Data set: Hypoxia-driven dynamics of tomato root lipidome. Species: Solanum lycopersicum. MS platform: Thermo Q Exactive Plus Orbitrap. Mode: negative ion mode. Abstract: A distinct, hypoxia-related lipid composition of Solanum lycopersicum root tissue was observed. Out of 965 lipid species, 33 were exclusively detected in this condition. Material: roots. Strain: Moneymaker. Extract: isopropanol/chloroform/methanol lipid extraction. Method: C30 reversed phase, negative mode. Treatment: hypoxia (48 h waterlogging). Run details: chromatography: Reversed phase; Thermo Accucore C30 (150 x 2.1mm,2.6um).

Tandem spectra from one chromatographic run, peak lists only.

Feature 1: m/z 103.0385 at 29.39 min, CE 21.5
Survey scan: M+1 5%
S, 50-100% at m/z 57.0331.
M, 15-50% at m/z 59.0485.
W, 0-15% at m/z 61.9866 / 103.0384.

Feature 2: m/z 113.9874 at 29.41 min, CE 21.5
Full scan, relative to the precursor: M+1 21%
S, 50-100% at m/z 68.9942 / 69.9975.
M, 15-50% at m/z 113.9873.
W, 0-15% at m/z 57.0330 / 59.0486 / 97.9298.

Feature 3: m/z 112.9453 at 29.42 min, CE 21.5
S, 50-100% at m/z 68.9942.
W, 0-15% at m/z 59.0487.

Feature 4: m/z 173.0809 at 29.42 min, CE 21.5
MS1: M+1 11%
S, 50-100% at m/z 111.0801 / 173.0809.
W, 0-15% at m/z 61.9867 / 78.9529 / 79.9500 / 87.0389 / 112.9839 / 117.1161 / 129.8779.

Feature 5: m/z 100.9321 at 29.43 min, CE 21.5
S, 50-100% at m/z 100.9245 / 100.9321 / 100.9445.
M, 15-50% at m/z 99.9242.

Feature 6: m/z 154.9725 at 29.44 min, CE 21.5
S, 50-100% at m/z 112.9841.
M, 15-50% at m/z 60.9856 / 68.9942.
W, 0-15% at m/z 58.9899 / 70.8863 / 111.0439 / 111.0796 / 154.9722.

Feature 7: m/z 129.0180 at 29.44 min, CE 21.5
S, 50-100% at m/z 61.9868 / 85.0279 / 129.0180.
M, 15-50% at m/z 110.0880.

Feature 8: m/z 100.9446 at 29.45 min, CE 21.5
S, 50-100% at m/z 100.9445.
M, 15-50% at m/z 70.0332.
W, 0-15% at m/z 70.0373.

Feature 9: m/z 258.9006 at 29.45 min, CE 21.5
S, 50-100% at m/z 164.8879 / 200.8580.
M, 15-50% at m/z 71.0737.
W, 0-15% at m/z 73.0784 / 112.9838 / 226.8079.

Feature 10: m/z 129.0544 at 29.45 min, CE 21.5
S, 50-100% at m/z 70.9606.
M, 15-50% at m/z 70.9648 / 81.9369 / 85.0279 / 93.0685.

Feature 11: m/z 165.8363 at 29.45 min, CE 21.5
S, 50-100% at m/z 165.8363.
W, 0-15% at m/z 133.1229.

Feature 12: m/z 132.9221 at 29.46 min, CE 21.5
S, 50-100% at m/z 115.9193.
M, 15-50% at m/z 132.9221.
W, 0-15% at m/z 69.8810 / 100.9321 / 116.9193.

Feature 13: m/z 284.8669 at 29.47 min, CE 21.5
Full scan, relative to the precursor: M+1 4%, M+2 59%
S, 50-100% at m/z 252.8767.
W, 0-15% at m/z 112.9841 / 158.8892 / 284.8655.

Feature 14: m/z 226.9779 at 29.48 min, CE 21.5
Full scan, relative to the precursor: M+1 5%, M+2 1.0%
S, 50-100% at m/z 112.9841.
W, 0-15% at m/z 68.9942 / 69.4546.

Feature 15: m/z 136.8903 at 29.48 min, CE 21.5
S, 50-100% at m/z 136.8904.
W, 0-15% at m/z 70.9533 / 70.9566 / 75.0642 / 93.0330 / 93.0443 / 99.9249 / 118.8837.

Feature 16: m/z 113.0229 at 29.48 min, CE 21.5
S, 50-100% at m/z 68.9942.
W, 0-15% at m/z 59.0487.

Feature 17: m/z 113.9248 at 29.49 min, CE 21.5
S, 50-100% at m/z 68.9942 / 69.9975.
M, 15-50% at m/z 113.9247.
W, 0-15% at m/z 57.0328 / 59.0487 / 97.9298 / 98.9252 / 104.8797.

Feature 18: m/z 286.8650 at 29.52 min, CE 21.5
S, 50-100% at m/z 254.8751.
W, 0-15% at m/z 112.9844 / 160.8878 / 163.1102 / 255.8754 / 286.8658.

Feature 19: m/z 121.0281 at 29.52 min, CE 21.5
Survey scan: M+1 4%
S, 50-100% at m/z 121.0280.
M, 15-50% at m/z 70.1542.
W, 0-15% at m/z 75.9318 / 103.2469.

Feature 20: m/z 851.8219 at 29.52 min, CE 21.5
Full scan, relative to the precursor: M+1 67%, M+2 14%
S, 50-100% at m/z 851.8217.
W, 0-15% at m/z 72.9542 / 214.0257 / 230.7911 / 268.8603 / 302.7490 / 305.2541 / 331.3544 / 368.0004 / 660.2547 / 687.1492.

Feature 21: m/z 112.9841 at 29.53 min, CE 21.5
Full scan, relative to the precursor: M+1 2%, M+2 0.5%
S, 50-100% at m/z 68.9942.
W, 0-15% at m/z 112.9841.

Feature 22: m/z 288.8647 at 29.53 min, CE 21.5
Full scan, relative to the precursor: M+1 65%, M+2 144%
S, 50-100% at m/z 256.8747.
W, 0-15% at m/z 162.8871 / 288.8654.

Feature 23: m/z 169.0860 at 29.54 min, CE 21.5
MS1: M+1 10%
S, 50-100% at m/z 125.0956.
M, 15-50% at m/z 169.0858.
W, 0-15% at m/z 71.0485 / 123.0801 / 134.8642.

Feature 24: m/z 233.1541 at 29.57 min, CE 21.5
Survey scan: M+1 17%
S, 50-100% at m/z 233.1542.
M, 15-50% at m/z 138.9987.
W, 0-15% at m/z 83.0486 / 97.8979 / 112.9840 / 153.0628 / 157.8836 / 158.8922 / 159.8927 / 188.9404 / 200.9392 / 201.9401.

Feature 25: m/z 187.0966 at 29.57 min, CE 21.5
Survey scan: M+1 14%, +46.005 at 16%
S, 50-100% at m/z 187.0966.
M, 15-50% at m/z 125.0957 / 159.8925.
W, 0-15% at m/z 51.9598 / 142.8968 / 143.8977 / 158.8918 / 178.2226.

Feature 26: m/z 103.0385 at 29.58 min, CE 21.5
S, 50-100% at m/z 57.0330.
M, 15-50% at m/z 59.0485 / 103.0385.
W, 0-15% at m/z 61.9867.

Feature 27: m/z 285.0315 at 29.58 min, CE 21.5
S, 50-100% at m/z 252.8767.
W, 0-15% at m/z 70.1015 / 112.9840 / 158.8894.

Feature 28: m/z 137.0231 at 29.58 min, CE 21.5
S, 50-100% at m/z 93.0328 / 93.0442 / 137.0231.
M, 15-50% at m/z 55.9650.
W, 0-15% at m/z 57.0279 / 77.9078 / 85.9517 / 89.0421.

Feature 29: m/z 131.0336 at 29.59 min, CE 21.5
S, 50-100% at m/z 85.0642 / 87.0434 / 113.9249 / 131.0338.
M, 15-50% at m/z 65.8998 / 99.9243 / 113.9176.

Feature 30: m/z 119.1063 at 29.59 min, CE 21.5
S, 50-100% at m/z 61.9868 / 100.9247.
M, 15-50% at m/z 101.9228.
